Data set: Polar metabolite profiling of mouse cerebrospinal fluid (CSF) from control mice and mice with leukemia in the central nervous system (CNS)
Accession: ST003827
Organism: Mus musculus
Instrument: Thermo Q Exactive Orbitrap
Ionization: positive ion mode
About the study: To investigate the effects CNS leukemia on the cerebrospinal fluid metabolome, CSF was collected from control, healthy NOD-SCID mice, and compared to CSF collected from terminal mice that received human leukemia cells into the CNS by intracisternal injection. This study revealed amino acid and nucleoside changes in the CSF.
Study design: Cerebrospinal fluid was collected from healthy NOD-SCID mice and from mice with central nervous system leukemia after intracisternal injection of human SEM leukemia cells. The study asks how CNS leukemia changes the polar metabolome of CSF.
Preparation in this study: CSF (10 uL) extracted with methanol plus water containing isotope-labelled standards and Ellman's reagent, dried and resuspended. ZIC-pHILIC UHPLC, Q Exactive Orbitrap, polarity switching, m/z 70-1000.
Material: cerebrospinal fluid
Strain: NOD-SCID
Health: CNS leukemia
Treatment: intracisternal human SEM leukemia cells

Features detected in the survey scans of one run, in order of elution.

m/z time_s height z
247.092 667 1.7e6 -
342.138 667 1.1e6 -
277.102 667 9.9e5 -
319.063 667 8.0e5 -
198.027 667 7.4e5 -
171.040 667 7.3e5 -
292.066 667 6.6e5 -
305.047 667 6.0e5 -
297.021 667 5.4e5 -
141.018 667 4.5e5 -
351.102 667 4.3e5 -
295.113 667 3.5e5 -
324.128 667 3.2e5 -
241.081 667 2.5e5 -
428.081 667 2.4e5 -
116.070 667 2.4e5 -
281.097 667 2.2e5 -
258.079 667 2.2e5 -
482.113 667 2.2e5 -
277.074 667 2.2e5 -
442.062 669 1.5e6 -
378.102 669 1.2e6 -
295.065 669 1.0e6 -
222.060 669 7.6e5 -
279.070 669 5.5e5 -
241.066 669 5.3e5 -
257.029 669 4.7e5 -
441.065 669 4.4e5 -
300.091 669 3.5e5 -
476.032 669 3.2e5 -
342.102 669 3.1e5 -
362.070 669 2.8e5 -
169.061 669 2.3e5 -
317.049 672 4.5e5 -
317.060 672 4.2e5 -
250.055 672 3.6e5 -
180.050 673 2.1e6 -
338.107 673 1.8e6 -
447.018 673 3.6e5 -
205.118 673 3.1e5 -
476.101 673 2.2e5 -
431.092 673 1.6e5 -
236.123 675 9.0e5 -
354.082 675 6.3e5 -
268.066 675 4.0e5 -
311.108 675 3.9e5 -
115.039 675 3.4e5 -
343.065 675 2.6e5 -
392.081 675 2.4e5 -
312.128 675 2.1e5 -
490.118 675 1.9e5 -
249.107 677 2.5e6 -
247.092 677 1.6e6 -
181.008 677 1.4e6 -
291.129 677 1.3e6 -
219.097 677 8.9e5 -
289.054 677 3.6e5 -
221.149 677 3.4e5 -
302.048 677 2.9e5 -
261.107 677 2.6e5 -
156.085 677 2.3e5 -
127.058 677 1.8e5 -
368.118 678 2.5e6 1
333.042 678 3.4e5 -
470.093 678 3.3e5 -
374.070 678 2.7e5 -
125.107 678 2.6e5 -
401.069 678 2.4e5 -
167.045 678 2.2e5 -
84.064 678 2.1e5 -
359.069 680 1.4e6 -
164.055 680 1.4e6 -
280.066 680 1.2e6 -
382.145 680 9.2e5 -
390.102 680 7.2e5 -
352.086 680 7.0e5 -
335.071 680 6.5e5 -
177.050 680 3.7e5 -
520.128 680 2.6e5 -
371.060 681 2.1e5 -
180.078 681 1.6e5 -
305.097 683 1.9e6 1
350.155 683 1.0e6 -
283.055 683 4.4e5 -
315.081 683 2.9e5 -
331.065 683 2.7e5 -
327.080 683 2.6e5 -
127.039 683 2.5e5 -
380.081 683 2.3e5 -
447.074 683 1.7e5 -
180.094 683 1.6e5 -
277.066 684 1.3e6 -
247.055 684 1.2e6 -
375.114 684 1.1e6 -
267.118 684 2.4e5 -
329.097 684 2.0e5 -
447.123 684 2.0e5 -
345.092 684 1.8e5 -
360.113 686 1.9e6 -
334.087 686 1.6e6 1
